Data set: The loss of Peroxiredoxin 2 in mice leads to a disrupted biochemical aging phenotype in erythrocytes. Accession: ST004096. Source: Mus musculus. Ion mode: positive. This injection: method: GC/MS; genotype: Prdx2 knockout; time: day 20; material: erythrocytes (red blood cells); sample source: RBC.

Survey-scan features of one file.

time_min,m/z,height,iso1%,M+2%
5.31,103.2,9.1e4,-,-
5.31,63.1,8.9e4,-,-
5.31,104.1,8.7e4,-,-
5.31,86.0,8.1e4,-,-
5.31,114.2,7.0e4,-,-
5.31,106.2,5.9e4,-,-
5.31,88.2,5.8e4,-,-
5.31,120.3,5.7e4,-,-
5.32,57.2,1.5e5,-,-
5.32,51.1,1.5e5,-,-
5.32,76.1,1.4e5,-,-
5.32,64.2,9.9e4,-,-
5.32,59.1,9.8e4,-,-
5.32,55.1,8.1e4,-,-
5.32,146.0,7.9e4,-,-
5.32,66.1,7.7e4,-,-
5.32,70.2,7.6e4,-,-
5.32,86.9,7.6e4,-,-
5.32,52.1,7.3e4,-,-
5.32,53.2,6.0e4,-,-
5.32,62.2,5.7e4,-,-
5.32,90.0,1.8e5,-,-
5.32,114.9,9.1e4,-,-
5.32,56.1,8.1e4,-,-
5.33,84.1,7.1e4,-,-
5.34,193.2,7.0e4,-,-
5.34,170.1,6.3e4,19,-
5.35,96.0,7.8e4,-,-
5.35,190.2,6.4e4,-,-
5.37,144.2,2.5e5,-,-
5.37,66.2,7.0e4,-,-
5.37,202.2,1.1e5,-,-
5.37,145.2,8.7e4,-,-
5.38,187.6,1.5e5,-,-
5.38,119.9,5.7e4,-,-
5.38,192.0,1.3e5,-,-
5.39,58.1,6.0e4,-,-
5.39,143.0,5.9e4,-,-
5.39,163.1,6.2e4,-,-
5.41,117.1,8.5e4,-,-
5.41,188.0,1.4e5,-,-
5.41,260.2,5.8e4,-,-
5.41,276.2,2.4e5,-,-
5.41,245.1,2.3e5,-,-
5.41,337.3,2.1e5,-,-
5.41,133.0,1.9e5,-,-
5.41,129.8,1.5e5,-,-
5.41,155.1,1.2e5,16,-
5.41,193.1,1.2e5,-,-
5.41,204.1,1.2e5,-,-
5.41,132.0,1.1e5,-,-
5.41,152.1,1.0e5,-,-
5.41,246.2,9.9e4,-,-
5.41,145.2,9.4e4,-,-
5.41,172.3,9.1e4,-,-
5.41,174.1,8.7e4,-,-
5.41,130.8,6.8e4,-,-
5.41,217.2,5.7e4,-,-
5.42,171.2,2.5e5,-,-
5.42,131.1,2.3e5,-,-
5.42,220.1,2.2e5,-,-
5.42,146.0,2.1e5,-,-
5.42,205.2,1.9e5,-,-
5.42,151.1,1.9e5,-,-
5.42,59.2,1.8e5,-,-
5.42,192.2,1.8e5,-,-
5.42,252.0,1.7e5,15,6
5.42,232.2,1.6e5,-,-
5.42,209.2,1.5e5,-,-
5.42,100.1,1.3e5,-,-
5.42,168.2,1.2e5,-,-
5.42,144.2,1.2e5,-,-
5.42,189.1,1.2e5,-,-
5.42,224.2,1.1e5,-,-
5.42,338.1,1.1e5,-,-
5.42,206.2,1.1e5,-,-
5.42,191.0,2.2e5,-,-
5.42,204.9,1.4e5,-,-
5.42,130.2,1.2e5,-,-
5.42,159.2,8.9e4,-,-
5.42,190.1,7.7e4,-,-
5.42,167.3,7.4e4,-,-
5.43,78.1,6.3e4,-,-
5.43,132.6,6.5e4,-,-
5.43,97.1,8.3e4,-,-
5.43,95.8,8.2e4,-,-
5.44,281.2,1.5e5,-,-
5.45,112.0,1.5e5,-,-
5.45,98.2,1.5e5,-,-
5.45,127.1,1.3e5,-,-
5.45,55.2,1.0e5,-,-
5.45,83.4,7.6e4,-,-
5.45,82.1,6.4e4,-,-
5.45,57.0,6.1e4,-,-
5.45,86.2,1.5e5,-,-
5.45,125.2,1.4e5,-,-
5.45,205.5,8.3e4,-,-
5.46,125.5,2.0e5,-,-
5.46,93.0,7.1e4,-,-
5.46,149.2,6.8e4,-,-
5.46,96.1,6.8e4,-,-
5.47,206.5,1.9e5,-,-
5.47,120.0,9.3e4,-,-
5.47,188.0,1.2e5,-,-
5.48,188.3,9.1e4,-,-
5.48,211.2,1.1e5,18,11
5.48,191.7,1.0e5,-,-
5.48,76.0,1.0e5,-,-
5.49,130.8,8.0e4,-,-
5.49,58.2,9.8e4,-,-
5.49,210.8,8.7e4,-,-
5.52,144.1,6.8e4,-,-
5.52,66.3,7.0e4,-,-
5.53,170.2,6.0e4,21,-
5.53,146.7,1.8e5,-,-
5.54,394.1,7.2e4,-,-
5.54,392.2,1.1e5,-,-
5.54,393.3,6.4e4,-,-
5.55,146.0,1.0e5,-,-
5.55,211.2,6.7e4,-,-
5.55,209.1,2.1e5,12,-
5.55,76.1,1.4e5,-,-
5.55,172.3,5.7e4,-,-
5.56,224.2,2.4e5,-,-
5.56,100.1,2.1e5,-,-
5.56,191.1,1.8e5,-,-
5.56,336.3,1.8e5,-,-
5.56,205.3,1.8e5,-,-
5.56,132.8,1.7e5,-,-
5.56,148.1,1.6e5,-,-
5.56,206.2,1.4e5,-,-
5.56,216.1,1.1e5,-,-
5.56,219.1,1.0e5,-,-
5.56,193.0,9.5e4,-,-
5.56,149.1,7.8e4,-,-
5.56,218.1,7.8e4,-,-
5.56,151.2,7.3e4,-,-
5.56,71.0,6.9e4,-,-
5.56,174.0,6.8e4,-,-
5.56,169.2,5.7e4,-,-
5.56,72.0,2.7e5,-,-
5.56,189.2,1.3e5,-,-
5.56,168.0,1.2e5,-,-
5.56,59.1,8.8e4,-,-
5.56,131.1,8.6e4,-,-
5.56,130.4,6.1e4,-,-
5.56,190.2,5.7e4,-,-
5.57,188.2,1.5e5,-,-
5.57,133.1,1.1e5,-,-
5.57,103.0,7.4e4,-,-
5.57,86.0,6.2e4,-,-
5.62,198.2,1.9e5,15,-
5.62,146.2,1.6e5,-,-
5.62,120.0,9.8e4,-,-
5.62,56.0,7.9e4,-,-
5.62,87.1,6.4e4,-,-
5.63,131.0,2.5e5,-,-
5.63,173.4,2.2e5,-,-
5.63,150.2,1.9e5,-,-
5.63,242.1,1.7e5,-,-
5.63,132.2,1.4e5,-,-
5.63,58.1,1.3e5,-,-
5.63,70.1,1.0e5,-,-
5.63,209.1,1.0e5,-,-
5.63,104.1,9.5e4,-,-
5.63,316.2,9.5e4,-,-
5.63,176.1,8.8e4,-,-
5.63,134.0,8.8e4,-,-
5.63,57.1,8.5e4,-,-
5.63,179.9,8.1e4,-,-
5.63,117.1,7.6e4,-,-
5.63,70.9,7.0e4,-,-
5.63,170.1,6.5e4,-,-
5.63,66.3,6.4e4,-,-
5.63,153.1,6.0e4,-,-
5.63,84.1,5.9e4,-,-
5.63,119.0,5.7e4,-,-
5.63,221.2,2.4e5,26,17
5.63,177.1,2.1e5,-,-
5.63,152.1,1.8e5,-,-
5.63,59.1,1.8e5,-,-
5.63,168.1,1.5e5,18,-
5.63,266.3,1.5e5,28,-
5.63,158.0,1.4e5,-,-
5.63,71.3,1.4e5,-,-
5.63,145.3,1.3e5,-,-
5.63,265.3,9.3e4,-,-
5.63,228.2,8.3e4,-,-
5.63,131.3,8.1e4,-,-
5.63,189.2,7.5e4,-,-
5.63,224.1,7.4e4,24,-
5.63,135.0,7.0e4,-,-
5.64,282.1,1.5e5,-,-
5.64,191.2,1.5e5,-,-
5.64,283.2,6.0e4,-,-
5.64,85.1,5.9e4,-,-
5.65,208.1,1.9e5,-,-
5.66,96.1,1.1e5,-,-
5.67,206.1,9.2e4,-,-
5.68,193.2,6.8e4,-,-
5.69,98.3,7.9e4,-,-
5.69,56.2,7.6e4,-,-
5.69,192.9,6.4e4,-,-
5.69,205.2,5.8e4,-,-
5.69,70.1,8.8e4,-,-
5.70,72.1,2.4e5,-,-
5.70,95.8,9.6e4,-,-
5.70,392.2,5.9e4,-,-
5.70,96.2,9.2e4,-,-
5.71,86.0,9.0e4,-,-
5.72,144.3,1.2e5,-,-
5.73,188.2,1.1e5,-,-
5.73,131.1,6.1e4,-,-
5.74,149.0,6.3e4,-,-
5.74,202.3,1.4e5,24,22
5.74,57.2,1.3e5,-,-
5.74,174.2,1.0e5,-,-
5.76,193.2,8.9e4,-,-
5.77,206.3,6.5e4,-,-
5.77,205.3,6.8e4,-,-
5.78,282.2,6.3e4,-,-
5.78,71.3,5.7e4,-,-
5.79,281.1,1.5e5,-,-
5.79,133.1,1.2e5,18,25
5.79,227.3,8.6e4,-,-
5.79,102.8,6.3e4,-,-
5.80,120.0,7.3e4,-,-
5.80,210.4,6.8e4,-,-
5.81,72.3,2.7e5,-,-
5.81,96.1,8.6e4,-,-
5.82,77.9,7.5e4,-,-
5.82,132.6,6.9e4,-,-
5.82,146.2,9.8e4,-,-
5.82,118.7,5.8e4,-,-
5.83,191.2,1.7e5,-,-
5.83,193.3,7.1e4,-,-
5.84,119.2,6.8e4,-,-
5.84,190.9,1.0e5,-,-
5.84,149.1,6.8e4,-,-
5.85,133.0,6.7e4,-,-
5.85,221.0,6.2e4,26,-
5.88,96.0,6.5e4,-,-
5.88,149.1,6.4e4,-,-
5.90,131.1,9.1e4,-,-
5.90,146.7,1.9e5,-,-
5.90,221.3,5.9e4,-,-
5.91,149.0,6.1e4,-,-
5.92,146.0,5.7e4,-,-
5.92,120.0,7.0e4,-,-
5.95,327.0,6.3e4,-,-
5.95,207.8,8.7e4,-,-
5.95,209.2,1.1e5,-,-
5.95,191.3,8.1e4,-,-
5.95,193.2,7.2e4,-,-
5.95,100.1,6.7e4,-,-
5.97,146.4,7.4e4,-,-
5.97,281.7,6.3e4,-,-
5.98,169.9,7.5e4,-,-
5.98,206.2,7.4e4,-,-
5.98,77.8,6.2e4,-,-
5.99,66.0,1.3e5,-,-
5.99,146.1,1.2e5,-,-
5.99,190.1,1.0e5,-,-
5.99,72.3,2.4e5,-,-
5.99,148.1,2.2e5,-,-
5.99,171.1,1.3e5,-,-
5.99,74.1,1.3e5,-,-
5.99,59.1,7.9e4,-,-
5.99,99.1,7.5e4,-,-
5.99,95.4,7.2e4,-,-
5.99,172.3,6.5e4,-,-
6.00,191.1,1.0e5,-,-
6.00,145.2,8.7e4,-,-
6.00,149.1,7.4e4,20,-
6.00,170.4,6.4e4,-,-
6.00,130.1,9.0e4,-,-
6.00,205.8,6.1e4,-,-
6.00,86.2,5.7e4,-,-
6.02,193.0,6.1e4,-,-
6.03,135.1,9.0e4,-,-
6.03,132.8,6.7e4,-,-
6.04,192.2,2.0e5,-,-
6.04,191.2,1.2e5,-,-
6.04,144.6,6.4e4,-,-
6.04,179.1,6.3e4,-,-
6.04,163.1,9.3e4,-,-
6.04,133.1,7.1e4,-,-
6.04,123.1,5.7e4,-,-
6.05,122.4,5.8e4,-,-
6.07,77.6,6.6e4,-,-
6.09,190.6,7.9e4,-,-
6.09,206.6,2.2e5,-,-
6.09,133.2,9.4e4,-,-
6.09,341.1,6.0e4,31,-
6.11,280.7,5.7e4,-,-
6.12,76.8,1.5e5,-,-
6.12,206.6,1.3e5,-,-
6.12,100.2,1.0e5,-,-
6.12,66.1,6.5e4,-,-
6.13,115.0,1.2e5,-,-
6.13,143.4,7.0e4,-,-
6.13,127.3,6.3e4,-,-
6.14,59.1,1.2e5,-,-
6.14,58.2,8.0e4,-,-
6.14,128.1,1.3e5,-,-
6.14,171.1,1.1e5,-,-
6.14,143.1,9.3e4,-,-
6.14,196.2,7.3e4,-,-
6.16,95.9,1.0e5,-,-
6.18,280.7,2.2e5,-,-
6.18,81.4,6.5e4,-,-
6.18,310.2,2.4e5,-,-
6.18,164.2,1.9e5,-,-
6.18,203.0,1.5e5,-,-
6.18,307.9,1.4e5,-,-
6.18,220.3,1.3e5,-,-
6.18,289.6,1.3e5,-,-
6.18,113.2,1.1e5,-,-
6.18,305.2,8.3e4,-,-
6.18,306.0,7.6e4,-,-
6.18,83.2,6.6e4,-,-
6.18,307.0,6.0e4,-,-
6.19,79.1,2.6e5,-,-
6.19,89.8,2.6e5,-,-
6.19,114.1,2.5e5,-,-
6.19,129.1,2.5e5,-,-
6.19,150.1,2.4e5,-,-
6.19,166.1,2.4e5,-,-
6.19,176.1,2.2e5,-,-
6.19,175.2,2.2e5,-,-
6.19,102.1,2.1e5,-,-
6.19,309.6,2.1e5,-,-
6.19,122.1,2.0e5,-,-
6.19,219.6,2.0e5,-,-
6.19,308.7,2.0e5,-,-
6.19,85.1,1.9e5,-,-
6.19,106.1,1.7e5,-,-
6.19,287.1,1.6e5,-,-
6.19,239.0,1.5e5,-,-
6.19,63.1,1.4e5,-,-
6.19,266.6,1.4e5,-,-
6.19,202.4,1.4e5,-,-
6.19,143.9,1.3e5,-,-
6.19,66.2,1.3e5,-,-
6.19,290.5,1.2e5,-,-
6.19,279.4,1.2e5,-,-
6.19,278.1,1.2e5,-,-
6.19,62.1,1.2e5,-,-
6.19,101.2,1.2e5,-,-
6.19,112.8,1.1e5,-,-
6.19,126.7,9.9e4,-,-
6.19,186.9,9.8e4,-,-
6.19,218.9,8.3e4,-,-
6.19,54.4,6.6e4,-,-
6.19,142.2,5.9e4,-,-
6.19,217.9,5.9e4,-,-
6.19,154.1,5.8e4,-,-
6.19,55.1,2.5e5,-,-
6.19,161.1,2.5e5,-,-
6.19,182.0,2.2e5,-,-
6.19,279.9,1.7e5,-,-
6.19,69.0,1.6e5,-,-
6.19,56.1,1.6e5,-,-
6.19,144.3,1.4e5,-,-
6.19,143.2,1.3e5,-,-
6.19,86.1,1.2e5,-,-
6.19,126.1,1.1e5,-,-
6.19,288.7,1.1e5,-,-
6.19,88.2,1.1e5,-,-
6.19,84.2,1.1e5,-,-
6.19,159.0,1.0e5,-,-
6.19,96.2,9.5e4,-,-
6.19,201.0,8.6e4,-,-
6.19,51.2,7.9e4,-,-
6.19,53.2,7.4e4,-,-
6.19,99.1,7.0e4,-,-
6.19,54.0,6.0e4,-,-
6.19,50.8,8.7e4,-,-
6.19,52.1,7.1e4,-,-
6.19,218.3,6.4e4,-,-
6.20,158.3,1.3e5,-,-
6.20,95.9,1.0e5,-,-
6.20,157.7,6.8e4,-,-
6.21,159.9,1.4e5,-,-
6.22,159.4,8.9e4,-,-
6.22,84.0,5.9e4,-,-
6.22,160.2,1.5e5,-,-
6.22,98.1,1.2e5,-,-
6.22,100.1,2.5e5,-,-
6.22,142.8,8.6e4,-,-
6.23,128.1,1.9e5,-,-
6.23,114.1,1.2e5,-,-
6.23,143.3,1.0e5,-,-
6.23,99.1,6.7e4,-,-
6.23,127.1,1.4e5,-,-
6.23,115.2,1.3e5,-,-
6.24,149.1,6.6e4,-,-
6.24,86.1,7.6e4,-,-
6.24,297.5,7.8e4,-,-
6.26,59.1,7.3e4,-,-
